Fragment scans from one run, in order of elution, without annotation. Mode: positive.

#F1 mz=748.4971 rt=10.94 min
725.5008 (100.0%) 725.8329 (94.7%) 726.1655 (88.3%) 744.5033 (46.4%) 726.4995 (39.6%) 745.1712 (39.6%) 744.8274 (33.1%) 745.5060 (17.9%) 726.8331 (17.7%) 748.4963 (10.7%)

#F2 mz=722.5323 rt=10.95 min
117.0898 (100.0%) 679.4604 (98.0%) 447.2957 (90.9%) 389.2508 (88.3%) 496.3286 (82.6%) 409.2664 (82.0%) 99.0791 (72.8%) 621.4183 (65.4%) 467.3076 (65.1%) 438.2885 (64.7%)

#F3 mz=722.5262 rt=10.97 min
438.2887 (100.0%) 447.2910 (81.6%) 621.4150 (75.7%) 117.0904 (70.8%) 505.3351 (70.0%) 679.4584 (67.0%) 99.0780 (64.6%) 563.3762 (62.6%) 467.3101 (61.5%) 267.1794 (61.2%)

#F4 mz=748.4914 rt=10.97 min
725.4973 (100.0%) 725.8308 (87.9%) 726.1685 (72.3%) 745.1643 (52.5%) 744.5081 (47.5%) 744.8375 (45.2%) 745.5009 (33.2%) 726.5001 (29.3%) 726.8354 (20.4%) 748.4816 (10.4%)

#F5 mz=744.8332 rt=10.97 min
725.8359 (100.0%) 744.8370 (79.0%) 725.4993 (70.9%) 726.1647 (52.6%) 742.8429 (30.3%) 742.5076 (23.8%) 726.4963 (18.7%) 743.1811 (16.1%) 741.4788 (9.1%) 99.0795 (9.0%)

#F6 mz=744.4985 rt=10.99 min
744.4976 (100.0%) 725.8324 (71.6%) 725.4950 (60.3%) 726.1664 (30.6%) 742.8515 (17.4%) 742.5068 (16.4%) 87.0434 (13.7%) 726.5064 (12.8%) 727.9779 (5.7%) 99.0805 (5.6%)

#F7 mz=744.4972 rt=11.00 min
744.4996 (100.0%) 725.5046 (56.2%) 725.8310 (47.8%) 726.1622 (32.9%) 742.5181 (23.9%) 742.8466 (15.4%) 87.0430 (13.2%) 726.4968 (11.1%) 273.1844 (8.5%) 117.0884 (7.9%)

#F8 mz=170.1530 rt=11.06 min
170.1550 (100.0%) 128.1423 (58.6%) 117.9803 (11.4%) 128.1186 (6.8%)

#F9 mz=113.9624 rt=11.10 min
113.9623 (100.0%) 90.9465 (70.8%) 108.9576 (18.7%) 100.9419 (13.6%) 108.0103 (4.0%) 89.9498 (3.4%) 100.0033 (2.6%) 99.0062 (2.3%) 111.0153 (2.0%)

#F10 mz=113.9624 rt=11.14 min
113.9624 (100.0%) 90.9466 (66.0%) 108.9572 (19.8%) 100.9421 (8.0%) 91.9467 (3.1%) 99.0051 (2.7%) 102.0069 (2.0%) 90.9261 (1.7%)

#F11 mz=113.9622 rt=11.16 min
113.9626 (100.0%) 90.9463 (68.4%) 108.9560 (20.1%) 100.9422 (12.2%) 108.0095 (2.9%) 91.9468 (2.1%) 89.9506 (1.7%) 102.0063 (1.6%) 92.9517 (1.5%) 91.0001 (1.4%)

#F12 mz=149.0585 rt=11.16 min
149.0591 (100.0%) 105.0329 (25.5%) 144.9837 (5.0%) 140.9514 (4.8%) 118.9997 (3.5%) 146.9749 (3.0%) 117.0141 (2.6%) 142.9813 (2.4%) 141.9398 (2.0%) 105.9613 (1.9%)

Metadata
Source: Homo sapiens
Acquired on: maXis
Study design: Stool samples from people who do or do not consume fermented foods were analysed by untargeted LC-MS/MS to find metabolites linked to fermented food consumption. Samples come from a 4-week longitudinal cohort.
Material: feces
Project: Danone fermentation study
Tags: fecal, fermentation, fermented foods
